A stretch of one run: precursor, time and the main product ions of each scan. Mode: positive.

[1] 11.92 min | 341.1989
# mass,I(rel) %
341.2000,100
339.1867,17
204.0406,11
209.0584,9
155.1138,9
181.0621,8
139.0099,6
200.1924,6
339.3385,5

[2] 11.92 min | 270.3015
# mass,I(rel) %
270.3014,100
186.2006,27
226.2359,23
204.0393,6
184.1810,5
187.2048,5
102.0966,4
227.2363,3
111.0861,3
254.2351,3
85.0682,3

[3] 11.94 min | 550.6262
# mass,I(rel) %
550.6265,100
298.3342,3
277.1260,2
296.3210,2
179.0448,2
91.0197,2
343.2091,2
235.1187,2
295.1016,1
101.0406,1
251.1102,1
223.0743,1
123.0121,1
547.3954,1

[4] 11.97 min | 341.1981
# mass,I(rel) %
341.1977,100
339.1847,25
209.0587,12
204.0382,7
183.0447,6
237.0907,6
281.0870,6
339.3067,6

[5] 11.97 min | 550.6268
# mass,I(rel) %
550.6263,100
296.3162,3
547.3755,2
298.3371,2
281.1227,1
123.0140,1
356.3779,1
548.3896,1
300.3097,1
491.2595,1
323.1331,1
165.0295,1
462.2706,1
489.2357,1

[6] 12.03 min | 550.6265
# mass,I(rel) %
550.6272,100
296.3187,7
237.0919,3
298.3337,3
123.0125,2
325.1523,2
356.3825,1
209.0590,1
265.1170,1
547.2825,1
295.1382,1
547.3923,1
193.0666,1
265.0935,1

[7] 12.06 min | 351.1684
# mass,I(rel) %
349.1735,100
293.1235,27
351.1709,23
179.0465,16
181.0618,16
291.1442,14
295.1387,14
221.0980,13
235.0758,12
193.0639,12
123.0152,11
291.1075,10
310.3319,8
95.0542,7

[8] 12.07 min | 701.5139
# mass,I(rel) %
293.1229,100
701.5132,90
294.1266,17
295.1302,2

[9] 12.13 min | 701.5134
# mass,I(rel) %
293.1230,100
701.5154,81
294.1258,16
226.9335,5
317.1629,5
699.5356,4

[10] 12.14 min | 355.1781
# mass,I(rel) %
355.1777,100
80.9132,19
353.1791,17
353.1353,16
181.0602,16
223.0733,11
90.9432,9
158.9394,8
295.1403,8
224.0803,7
295.1023,7
184.8651,6
310.3339,5
293.1550,5

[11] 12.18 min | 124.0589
# mass,I(rel) %
124.0587,100
83.0265,35
122.0675,16
107.0288,10
82.0300,4
106.0325,4
77.0047,3

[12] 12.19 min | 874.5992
# mass,I(rel) %
207.9791,100
874.5983,41
667.6046,29
668.6083,16
787.5612,13
689.5887,9
788.5696,8
226.9343,6
690.5912,5
120.9372,5
208.9839,4
872.5806,4
686.6144,4
593.2731,3

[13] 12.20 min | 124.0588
# mass,I(rel) %
124.0588,100
83.0255,23
107.0308,16
122.0700,5
79.0199,4
121.0602,4
62.8912,4
106.0317,3
95.0293,3
84.0280,3
65.9987,2
109.0455,2
108.0291,2
120.0510,1

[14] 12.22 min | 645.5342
# mass,I(rel) %
264.2544,100
502.4950,80
520.5062,59
280.2502,52
503.4989,29
500.4795,26
262.2383,24
521.5105,22
265.2564,21
518.4907,19
501.4816,11
281.2535,9
95.0529,8
519.4950,8

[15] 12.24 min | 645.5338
# mass,I(rel) %
502.4955,100
520.5067,94
264.2544,78
521.5079,38
500.4789,38
518.4903,33
280.2509,31
503.4999,29
262.2380,21
501.4844,14
265.2573,14
519.4926,10
522.5170,8
281.2536,7

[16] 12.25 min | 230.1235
# mass,I(rel) %
230.1235,100
124.0591,57
148.0620,32
107.0294,26
149.0574,24
189.0938,14
128.9350,9
118.9382,9
172.0655,7
125.0615,4
82.0311,3
150.9322,3
100.9276,3
65.9977,3

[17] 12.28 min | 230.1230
# mass,I(rel) %
230.1224,100
124.0589,80
118.9381,51
149.0569,41
148.0621,40
107.0298,24
128.9352,18
189.0924,13
116.9213,12
119.9424,11
100.9252,10
150.9347,10
120.9354,10
117.9288,8

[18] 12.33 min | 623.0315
# mass,I(rel) %
623.0330,100
540.0043,79
477.9851,32
558.0148,24
393.9643,17
475.9892,17
455.9809,15
541.0059,12
415.9682,11
331.9439,10
413.9699,9
351.9513,7
289.9301,6
457.9816,5

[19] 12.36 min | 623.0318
# mass,I(rel) %
623.0325,100
540.0046,74
477.9840,31
558.0161,25
475.9909,16
393.9633,13
455.9824,12
415.9655,9
413.9704,9
541.0070,8
331.9443,8
351.9500,6
290.9131,5
353.9458,4

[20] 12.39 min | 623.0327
# mass,I(rel) %
623.0321,100
540.0046,85
477.9852,35
558.0146,28
393.9636,18
455.9822,17
475.9906,16
413.9711,15
415.9654,13
331.9431,11
541.0084,9
289.9318,7
351.9512,7
457.9761,5

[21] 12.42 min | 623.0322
# mass,I(rel) %
623.0315,100
540.0040,82
477.9850,31
558.0145,23
455.9814,17
393.9624,16
475.9899,16
331.9446,10
413.9690,9
415.9641,9
541.0061,8
289.9300,6
351.9469,6
457.9766,5

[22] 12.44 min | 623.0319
# mass,I(rel) %
623.0314,100
540.0046,94
477.9849,30
558.0155,26
455.9837,19
393.9631,18
475.9897,16
415.9647,12
413.9703,10
541.0065,9
331.9438,8
457.9771,5
351.9519,5
289.9307,5

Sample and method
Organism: Sarcophyton glaucum
Mass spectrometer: maXis
Material: soft coral tissue, dried
Extract: dichloromethane-methanol (1:1)
Genotype: clade F
Latitude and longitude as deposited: 7.54 N, 134.47 E
Method: C18 reverse phase, ESI positive, maXis
Title: Sarcophyton coral samples from Palau
Accession: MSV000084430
